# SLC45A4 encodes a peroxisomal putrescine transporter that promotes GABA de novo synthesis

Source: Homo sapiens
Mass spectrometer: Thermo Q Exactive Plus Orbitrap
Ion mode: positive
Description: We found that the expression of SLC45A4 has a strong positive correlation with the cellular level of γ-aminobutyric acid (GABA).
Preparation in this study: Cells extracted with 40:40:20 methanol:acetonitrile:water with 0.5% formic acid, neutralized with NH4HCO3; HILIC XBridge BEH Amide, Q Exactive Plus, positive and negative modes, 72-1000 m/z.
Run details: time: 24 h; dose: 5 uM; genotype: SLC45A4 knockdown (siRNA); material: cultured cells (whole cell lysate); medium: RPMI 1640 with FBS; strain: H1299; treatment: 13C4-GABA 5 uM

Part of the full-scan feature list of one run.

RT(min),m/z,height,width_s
6.48,398.988,6.2e4,3
6.48,362.982,5.6e4,2
6.49,122.964,1.3e5,4
6.49,184.920,1.0e5,2
6.49,444.985,4.9e4,1
6.49,225.022,3.8e4,2
6.50,286.942,2.6e5,3
6.50,442.961,2.6e5,3
6.50,157.083,1.9e5,6
6.50,486.995,1.8e5,3
6.50,264.976,9.6e4,5
6.50,392.906,9.4e4,2
6.50,146.925,8.4e4,3
6.50,244.932,7.5e4,2
6.50,250.891,6.8e4,2
6.50,389.015,5.3e4,2
6.50,165.001,2.5e5,7
6.50,281.951,1.6e5,3
6.50,129.052,1.2e5,3
6.50,408.938,1.1e5,2
6.50,184.971,1.0e5,3
6.50,274.936,9.3e4,2
6.50,226.930,8.8e4,2
6.50,240.975,8.8e4,4
6.50,384.976,8.4e4,2
6.50,282.025,8.3e4,3
6.50,286.996,7.4e4,2
6.50,524.965,7.1e4,1
6.50,338.107,6.5e4,2
6.50,592.957,6.4e4,1
6.50,300.946,6.4e4,2
6.50,542.965,5.9e4,2
6.51,584.976,2.6e5,4
6.51,274.910,1.8e5,3
6.51,266.922,1.2e5,3
6.51,313.234,1.1e5,3
6.51,282.949,1.0e5,4
6.51,212.935,8.4e4,2
6.51,358.918,8.3e4,2
6.51,175.090,6.0e4,20
6.51,352.968,5.3e4,1
6.51,280.953,2.5e5,6
6.51,318.900,2.1e5,2
6.51,362.956,1.4e5,6
6.51,380.900,1.3e5,2
6.51,556.912,1.2e5,2
6.51,239.089,1.1e5,4
6.51,363.954,1.1e5,3
6.51,572.942,1.1e5,3
6.51,522.924,1.0e5,2
6.51,462.902,1.0e5,1
6.51,269.208,8.6e4,3
6.51,474.909,7.6e4,3
6.51,626.908,7.3e4,2
6.51,400.902,7.0e4,1
6.51,674.961,6.5e4,2
6.51,524.903,5.5e4,1
6.52,413.007,2.4e5,18
6.52,542.927,2.4e5,3
6.52,181.981,2.3e5,5
6.52,378.921,2.0e5,4
6.52,390.936,1.8e5,4
6.52,510.970,1.7e5,2
6.52,413.265,1.7e5,9
6.52,408.308,1.5e5,3
6.52,490.941,1.4e5,4
6.52,616.933,1.4e5,2
6.52,216.117,1.1e5,3
6.52,187.120,1.0e5,3
6.52,602.947,9.2e4,2
6.52,346.979,8.6e4,3
6.52,548.927,5.3e4,1
6.52,520.944,2.4e5,4
6.52,460.923,2.2e5,3
6.52,598.973,1.8e5,2
6.52,638.915,1.7e5,3
6.52,802.920,1.7e5,2
6.52,246.036,1.6e5,2
6.52,720.917,1.6e5,2
6.52,393.297,1.3e5,2
6.52,328.039,1.3e5,2
6.52,331.208,1.3e5,3
6.52,438.942,1.2e5,2
6.52,396.994,1.0e5,4
6.52,641.923,1.0e5,2
6.52,438.916,7.0e4,1
6.53,506.939,2.1e5,4
6.53,277.089,1.8e5,3
6.53,633.938,1.3e5,3
6.53,444.959,8.3e4,3
6.53,697.959,1.8e5,2
6.53,779.915,1.4e5,2
6.53,682.924,1.4e5,2
6.53,615.957,1.3e5,4
6.53,788.934,1.3e5,3
6.53,533.908,1.3e5,2
6.53,805.928,1.2e5,2
6.53,430.979,1.2e5,5
6.53,772.940,1.2e5,2
6.53,551.937,1.1e5,3
